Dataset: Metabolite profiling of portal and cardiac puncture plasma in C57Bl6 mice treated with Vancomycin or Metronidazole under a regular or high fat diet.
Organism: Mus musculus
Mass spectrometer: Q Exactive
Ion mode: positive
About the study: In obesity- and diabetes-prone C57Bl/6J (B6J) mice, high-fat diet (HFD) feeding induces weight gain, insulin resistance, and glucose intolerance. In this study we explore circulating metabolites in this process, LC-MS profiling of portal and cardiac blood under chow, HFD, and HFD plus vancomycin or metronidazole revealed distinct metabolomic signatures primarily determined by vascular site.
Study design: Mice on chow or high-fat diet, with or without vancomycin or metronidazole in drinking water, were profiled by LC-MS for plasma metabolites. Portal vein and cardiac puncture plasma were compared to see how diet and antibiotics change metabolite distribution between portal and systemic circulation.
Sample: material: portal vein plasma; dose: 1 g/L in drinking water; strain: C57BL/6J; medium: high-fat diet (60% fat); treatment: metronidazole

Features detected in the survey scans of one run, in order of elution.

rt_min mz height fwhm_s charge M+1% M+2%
2.71 446.051 3.2e5 51 - - -
2.71 219.075 3.1e5 14 1 13 -
2.71 189.061 2.0e5 34 - - -
2.72 172.064 3.0e5 1 - - -
2.72 369.349 5.9e5 31 - - -
2.72 784.659 2.4e5 12 1 55 -
2.75 338.048 4.8e5 53 - - -
2.77 174.112 6.2e5 14 - - -
2.78 259.187 3.3e5 11 - - -
2.78 263.104 2.4e5 15 1 16 -
2.79 233.091 2.5e5 13 - - -
2.79 186.111 2.2e5 14 - - -
2.81 161.080 2.0e5 16 - - -
2.81 74.060 4.6e5 11 - - -
2.81 243.096 4.3e5 19 - - -
2.83 201.101 2.9e5 13 - - -
2.84 229.096 2.6e5 13 - - -
2.84 205.096 2.3e5 15 - - -
2.86 292.163 3.9e5 12 - - -
2.86 237.168 3.2e5 17 - - -
2.88 217.055 3.4e5 18 - - -
2.88 174.050 2.8e5 18 - - -
2.88 700.566 1.9e5 17 1 49 -
2.89 172.096 1.6e5 14 - - -
2.89 165.111 3.0e5 16 1 9 -
2.92 181.052 6.4e5 18 - - -
2.92 144.981 3.2e5 2 - - -
2.92 146.980 1.9e5 2 - - -
2.93 137.070 7.2e5 10 - - -
2.94 497.057 1.7e5 54 - - -
2.95 114.037 4.8e5 5 - - -
2.97 337.173 2.5e5 19 1 25 -
2.98 179.127 4.8e5 18 - - -
2.98 404.261 3.0e5 17 - - -
2.98 117.054 5.9e5 20 - - -
2.99 76.272 3.3e5 10 - - -
3.00 133.049 3.0e5 20 - - -
3.00 262.036 2.0e5 11 - - -
3.02 81.033 3.2e5 20 - - -
3.02 97.039 4.0e5 5 - - -
3.03 99.043 3.6e5 15 - - -
3.06 347.121 1.5e6 17 1 19 -
3.06 76.272 3.5e5 4 - - -
3.06 76.271 2.3e5 11 - - -
3.06 97.039 3.6e5 9 - - -
3.07 91.021 1.8e5 11 - - -
3.07 154.060 2.0e5 20 - - -
3.08 246.078 3.4e5 20 - - -
3.08 144.981 2.7e5 2 - - -
3.09 160.132 1.7e5 16 - - -
3.10 128.045 1.8e5 15 - - -
3.11 373.271 1.3e6 19 1 26 -
3.11 355.260 8.2e5 19 1 27 -
3.11 454.350 2.8e5 15 1 31 -
3.11 270.187 2.0e5 17 - - -
3.11 142.085 2.0e5 2 - - -
3.12 208.096 4.5e5 12 1 15 -
3.12 203.076 2.0e5 15 - - -
3.12 111.055 1.1e6 11 - - -
3.12 166.085 1.6e5 13 - - -
3.13 230.137 1.9e5 14 - - -
3.14 212.163 8.1e5 18 - - -
3.14 252.104 1.7e5 11 - - -
3.15 99.043 2.5e5 7 - - -
3.16 431.274 1.9e5 18 - - -
3.19 100.075 2.2e6 14 - - -
3.19 251.101 1.3e6 11 - - -
3.19 224.090 8.1e5 7 1 11 -
3.19 331.268 3.3e5 16 - - -
3.20 286.210 2.1e6 18 1 15 -
3.20 269.184 1.2e6 18 - - -
3.20 131.117 5.4e5 17 - - -
3.20 144.981 4.7e5 1 - - -
3.20 76.271 3.3e5 14 - - -
3.20 194.047 3.2e5 8 - - -
3.20 146.979 3.1e5 1 - - -
3.20 178.085 1.7e5 8 - - -
3.20 76.384 1.8e5 19 - - -
3.20 76.272 5.1e5 17 - - -
3.20 142.085 4.1e5 11 1 8 -
3.22 668.453 3.5e5 17 - - -
3.22 708.445 3.1e5 13 1 45 14
3.22 292.172 2.2e5 19 - - -
3.23 144.981 4.3e5 2 - - -
3.25 291.168 1.2e6 19 - - -
3.25 685.168 1.1e6 17 1 41 31
3.25 731.521 6.4e5 12 1 43 -
3.25 124.086 3.8e5 2 - - -
3.27 74.096 6.0e5 2 - - -
3.27 146.080 2.4e5 20 - - -
3.28 74.351 2.9e5 2 - - -
3.28 223.153 6.4e5 22 - - -
3.30 74.351 3.6e5 3 - - -
3.30 74.350 2.7e5 2 - - -
3.31 140.999 2.1e5 7 - - -
3.32 633.170 1.1e6 13 - - -
3.32 74.351 4.5e5 2 - - -
3.32 648.161 2.8e5 10 - - -
3.33 652.149 2.1e6 13 1 36 26
3.33 614.176 1.2e6 10 1 39 -
3.33 667.179 7.7e5 13 - - -
3.33 657.198 6.8e5 10 1 43 13
3.33 700.132 6.3e5 12 - - -
3.33 665.164 6.0e5 7 1 34 -
3.33 611.245 5.0e5 10 1 36 13
3.33 619.158 4.0e5 9 - - -
3.33 654.126 3.6e5 14 1 42 56
3.33 649.169 3.3e5 7 1 33 8
3.33 634.173 3.0e5 12 - - -
3.33 685.139 2.7e5 9 - - -
3.33 686.135 2.0e5 10 - - -
3.33 646.145 1.8e5 8 1 67 -
3.33 682.120 1.7e5 27 1 68 -
3.33 74.463 1.6e5 13 - - -
3.33 627.240 1.6e5 10 1 42 -
3.33 630.172 1.8e5 12 - - -
3.34 684.137 6.4e5 12 - - -
3.34 668.181 2.7e5 12 - - -
3.34 701.136 2.6e5 13 - - -
3.34 702.129 2.2e5 9 - - -
3.34 678.170 2.0e5 10 1 40 -
3.38 160.096 1.7e6 2 - - -
3.38 199.143 1.2e6 14 - - -
3.38 631.158 6.1e5 13 - - -
3.38 655.152 2.1e5 14 - - -
3.39 74.351 4.4e5 3 - - -
3.41 651.139 3.1e5 17 - - -
3.41 668.142 1.7e6 16 - - -
3.41 670.140 4.3e5 17 - - -
3.41 774.213 3.9e5 9 1 48 14
3.42 190.052 1.7e5 13 - - -
3.43 144.981 7.6e5 1 - - -
3.43 146.979 2.8e5 2 - - -
3.44 165.111 5.5e5 17 - - -
3.44 114.091 3.4e5 42 - - -
3.44 698.208 2.0e5 12 - - -
3.44 667.135 1.9e6 15 - - -
3.45 669.146 4.6e5 13 - - -
3.45 74.060 2.0e5 15 - - -
3.45 699.203 1.9e5 13 - - -
3.46 159.050 1.9e6 3 - - -
3.46 697.205 5.1e5 14 - - -
3.46 674.129 2.0e5 10 - - -
3.47 182.138 1.6e5 16 - - -
3.47 669.130 4.8e5 14 - - -
3.48 702.103 2.2e5 7 - - -
3.48 704.099 1.7e5 7 - - -
3.49 703.134 5.8e5 8 1 38 64
3.49 666.126 5.5e5 15 - - -
3.49 192.068 1.6e5 12 - - -
3.50 650.132 4.1e5 7 - - -
3.52 701.095 1.7e5 7 - - -
3.52 686.108 1.6e5 7 1 39 77
3.52 208.063 7.1e5 11 1 8 -
3.53 114.054 2.5e5 14 1 8 -
3.53 144.065 1.6e5 13 - - -
3.56 132.065 2.1e5 14 - - -
3.57 181.032 2.3e5 11 - - -
3.60 211.188 8.9e5 14 - - -
3.60 121.068 1.8e5 12 - - -
3.61 100.075 4.6e5 18 - - -
3.61 281.194 2.3e5 20 - - -
3.62 231.071 4.5e5 14 1 8 -
3.63 188.066 2.8e5 15 - - -
3.63 254.100 1.6e5 14 - - -
3.64 160.054 2.7e5 12 - - -
3.64 116.045 1.4e6 13 1 4 -
3.65 144.981 4.6e5 1 - - -
3.65 146.980 2.5e5 1 - - -
3.67 162.021 3.5e5 13 - - -
3.67 123.050 2.9e5 3 - - -
3.67 240.034 2.7e6 12 - - -
3.68 123.050 2.8e5 4 - - -
3.68 256.029 2.4e5 12 - - -
3.69 242.030 2.4e5 11 - - -
3.69 224.040 4.0e5 12 1 9 -
3.69 218.137 1.6e5 13 - - -
3.70 222.024 3.0e5 12 - - -
3.70 226.142 5.7e5 12 1 14 -
3.71 744.152 2.0e5 5 1 40 46
3.71 176.037 2.5e6 12 - - -
3.71 147.076 8.5e5 13 - - -
3.71 247.091 7.3e5 17 - - -
3.71 94.065 1.6e5 62 - - -
3.72 134.026 7.5e5 12 - - -
3.72 115.050 4.9e5 16 - - -
3.72 726.141 4.4e5 11 1 43 45
3.72 241.038 1.9e5 12 - - -
3.72 209.117 1.8e5 9 - - -
3.73 193.087 5.2e5 8 1 6 -
3.73 310.145 1.7e5 12 - - -
3.74 313.089 3.7e5 10 - - -
3.74 129.065 7.7e5 13 1 6 -
3.75 130.049 1.5e6 7 - - -
3.75 210.113 6.5e5 9 - - -
3.75 185.127 4.9e5 12 1 13 -
3.75 123.051 3.2e5 6 - - -
3.75 742.136 2.5e5 11 1 52 -
3.75 199.107 1.6e5 13 - - -
3.75 123.059 3.5e5 6 - - -
3.76 314.086 6.8e5 10 - - -
3.76 263.104 4.5e5 12 1 11 -
3.77 144.981 3.8e5 1 - - -
3.77 146.979 2.5e5 1 - - -
3.77 153.040 2.2e5 15 - - -
3.78 123.057 6.9e5 1 - - -
3.78 123.060 2.4e5 4 - - -
3.79 223.987 3.7e5 54 - - -
3.79 123.050 2.9e5 3 - - -
3.79 162.075 1.8e5 15 - - -
3.79 238.143 1.7e5 12 - - -
3.80 159.076 5.5e5 14 1 7 -
3.83 89.059 2.5e5 23 - - -
3.83 132.065 2.0e5 11 - - -
3.84 250.986 2.8e5 53 - - -
3.85 173.077 1.7e5 14 - - -
3.86 168.122 6.9e5 16 - - -
3.87 209.137 9.4e5 15 - - -
3.88 230.101 3.8e5 12 - - -
3.89 176.089 3.5e5 9 - - -
3.89 162.054 4.1e5 11 - - -
3.91 731.174 2.4e5 5 1 41 37
3.91 163.086 1.8e5 10 - - -
3.91 678.170 1.7e5 5 1 45 -
3.93 133.085 2.9e5 18 - - -
3.95 86.060 2.5e5 9 - - -
3.97 131.533 1.6e5 4 - - -
3.98 480.275 5.8e5 13 - - -
3.98 139.049 1.2e6 10 1 7 -
3.98 498.285 6.4e5 12 1 30 -
3.98 755.553 2.5e5 11 1 59 -
3.98 184.985 1.9e5 51 - - -
4.00 121.039 5.0e5 10 - - -
4.00 481.278 1.7e5 11 - - -
4.01 146.059 1.5e6 9 1 10 -
4.01 284.205 2.3e5 13 1 15 -
4.01 448.334 2.7e5 14 1 20 -
4.01 419.313 1.6e5 14 - - -
4.02 86.096 4.0e5 1 - - -
4.02 477.355 1.9e5 13 - - -
4.04 664.192 2.3e5 6 1 43 -
4.05 250.092 1.6e6 12 1 11 -
4.05 267.178 5.4e5 14 - - -
4.05 717.195 2.4e5 6 1 41 -
4.08 107.052 2.2e5 11 - - -
4.10 183.075 4.6e5 10 1 9 -
4.10 171.101 2.5e5 7 1 14 -
4.10 202.106 1.6e5 10 - - -
4.10 130.158 7.1e5 10 - - -
4.10 133.054 2.1e5 5 - - -
4.11 327.137 2.0e5 7 - - -
4.11 654.125 1.8e5 7 - - -
4.11 283.173 2.6e5 64 - - -
4.11 88.039 2.3e5 8 - - -
4.12 194.047 2.1e6 9 1 7 -
4.12 188.073 1.1e6 17 1 9 -
4.12 178.052 5.4e5 6 - - -
4.12 214.179 4.2e5 8 - - -
4.12 679.121 3.4e5 6 - - -
4.12 719.156 2.2e5 5 1 41 -
4.12 187.096 2.0e5 11 - - -
4.12 699.205 1.8e5 7 - - -
4.12 666.127 1.8e5 7 - - -
4.12 152.037 1.6e5 8 - - -
4.12 119.016 1.6e5 6 - - -
4.12 189.061 4.1e5 12 - - -
4.12 136.042 2.6e5 6 - - -
4.12 232.189 2.5e5 6 - - -
4.12 698.208 2.2e5 7 - - -
4.13 175.070 6.8e5 10 - - -
4.13 155.042 4.3e5 6 - - -
4.13 342.246 2.8e5 11 - - -
4.13 700.131 2.5e5 5 1 50 42
4.13 116.047 2.4e5 6 - - -
4.13 116.070 2.1e5 8 - - -
4.14 134.063 2.6e6 7 1 2 -
4.14 130.049 1.9e6 10 - - -
4.14 482.788 1.5e6 6 - - -
4.14 717.158 6.7e5 5 1 36 -
4.14 505.864 5.1e5 8 - - -
4.14 503.866 4.9e5 8 - - -
4.14 484.785 4.8e5 6 - - -
4.14 664.156 4.6e5 5 - - -
4.14 134.057 4.5e5 7 - - -
4.14 146.055 3.7e5 9 - - -
4.14 190.106 3.3e5 8 - - -
4.14 147.076 3.1e5 7 - - -
4.14 104.045 2.7e5 9 - - -
4.14 73.039 2.6e5 6 - - -
4.14 652.149 2.6e5 7 - - -
4.14 147.050 2.3e5 12 - - -
4.14 745.190 2.1e5 5 1 54 41
4.14 715.117 1.8e5 5 - - -
4.14 481.793 1.6e5 6 - - -
4.14 697.205 4.8e5 8 - - -
4.14 480.834 2.5e5 9 - - -
4.14 716.125 1.6e5 5 - - -
4.15 616.171 1.2e6 9 1 41 -
4.15 669.175 1.1e6 8 1 39 29
4.15 369.349 4.1e5 8 1 24 -
4.15 297.034 2.6e5 6 - - -
4.15 682.121 1.9e5 5 1 48 -
4.15 178.118 4.1e5 6 - - -
4.15 665.160 1.8e5 5 - - -
4.15 483.791 1.7e5 6 - - -
4.16 400.288 2.0e5 11 - - -
4.16 480.790 1.5e6 6 - - -
4.16 478.792 4.8e5 7 - - -
4.16 133.055 3.9e5 6 - - -
4.16 499.369 2.9e5 11 2 59 -
4.16 115.046 2.4e5 6 - - -
4.17 130.060 3.4e5 23 - - -
4.17 510.203 1.6e5 5 - - -
4.17 470.348 4.1e5 12 - - -
4.17 501.868 2.0e5 8 - - -
4.17 262.101 1.7e5 8 - - -
4.17 412.306 1.6e5 11 - - -
4.18 115.055 1.8e5 3 - - -
4.19 267.057 1.4e6 7 1 9 -
4.19 158.080 4.8e5 7 - - -
4.19 162.054 3.8e5 9 - - -
4.19 85.039 1.8e5 11 - - -
4.19 507.861 1.7e5 9 - - -
4.19 115.046 1.5e5 3 - - -
4.19 194.065 8.8e5 9 - - -
4.19 159.028 7.4e5 10 - - -
4.19 204.086 5.3e5 12 - - -
4.19 144.065 3.3e5 14 - - -
4.19 287.108 2.5e5 7 - - -
4.19 282.153 2.5e5 7 - - -
4.19 479.830 2.6e6 9 - - -
4.19 130.158 9.9e5 6 - - -
4.19 441.327 4.6e5 11 2 48 -
4.19 177.038 3.2e5 8 - - -
4.19 450.045 2.7e5 45 - - -
4.19 218.065 1.9e5 9 - - -
4.19 389.054 1.8e5 44 - - -
4.20 310.184 2.0e5 9 - - -
4.20 202.070 3.8e5 17 - - -
4.20 470.849 2.3e5 12 - - -
4.21 528.390 1.8e5 11 - - -
4.22 497.057 5.4e5 38 - - -
4.22 196.125 5.1e5 12 - - -
4.22 719.052 3.2e5 45 - - -
4.23 141.017 2.4e6 9 1 7 -
4.23 717.055 7.6e5 45 1 9 -
4.23 499.054 6.9e5 43 - - -
4.23 285.045 5.8e5 47 - - -
4.23 501.051 5.4e5 42 - - -
4.23 503.048 2.6e5 40 - - -
4.23 271.091 2.5e5 10 1 15 -
4.23 395.045 1.9e5 46 - - -
4.23 707.070 1.7e5 42 - - -
4.24 495.060 1.9e5 43 - - -
4.24 283.048 3.7e5 47 - - -
4.25 209.055 1.5e6 12 1 13 -
4.25 248.093 1.3e6 9 1 10 -
4.25 164.037 9.6e5 9 - - -
4.25 342.042 5.5e5 49 - - -
4.25 442.057 3.6e5 45 - - -
4.25 184.059 3.1e5 14 - - -
4.26 246.078 6.6e5 11 - - -
4.27 217.103 5.8e5 9 - - -
4.27 179.044 3.9e5 11 - - -
4.27 391.051 3.8e5 45 - - -
4.27 216.085 1.1e6 16 1 9 -
4.27 264.088 9.8e5 9 1 12 -
4.27 166.049 5.0e5 8 - - -
4.27 212.148 3.6e5 12 - - -
4.28 155.044 6.1e5 10 1 8 -
4.28 198.075 2.1e5 12 - - -
4.31 713.061 1.7e6 48 - - -
4.31 338.048 1.6e6 48 - - -
4.31 444.054 8.8e5 48 - - -
4.31 179.040 5.2e5 32 - - -
4.31 138.054 4.3e5 9 - - -
4.31 154.060 3.6e5 11 - - -
4.31 154.068 2.8e5 6 - - -
4.31 181.037 1.7e5 31 - - -
4.31 168.065 1.6e5 11 - - -
4.31 177.043 5.7e5 31 - - -
4.31 393.048 3.6e5 46 - - -
4.31 186.075 3.6e5 11 - - -
4.31 111.020 2.8e5 1 - - -
4.31 131.533 2.1e5 1 - - -
4.32 242.064 1.7e5 10 1 24 -
4.33 336.051 8.2e5 49 - - -
4.33 286.074 7.7e5 9 1 6 3
4.34 340.045 1.3e6 49 - - -
4.34 127.111 1.0e6 3 - - -
4.34 709.067 7.1e5 48 - - -
4.35 711.064 1.4e6 48 - - -
4.35 492.862 2.4e5 9 - - -
4.36 521.382 3.1e5 9 2 61 -
4.36 286.101 2.1e5 10 - - -
4.36 118.086 3.8e5 5 1 7 -
4.36 287.042 3.5e5 48 - - -
4.36 550.403 1.8e5 9 - - -
4.37 434.319 3.5e5 10 - - -
4.37 463.841 2.4e5 10 - - -
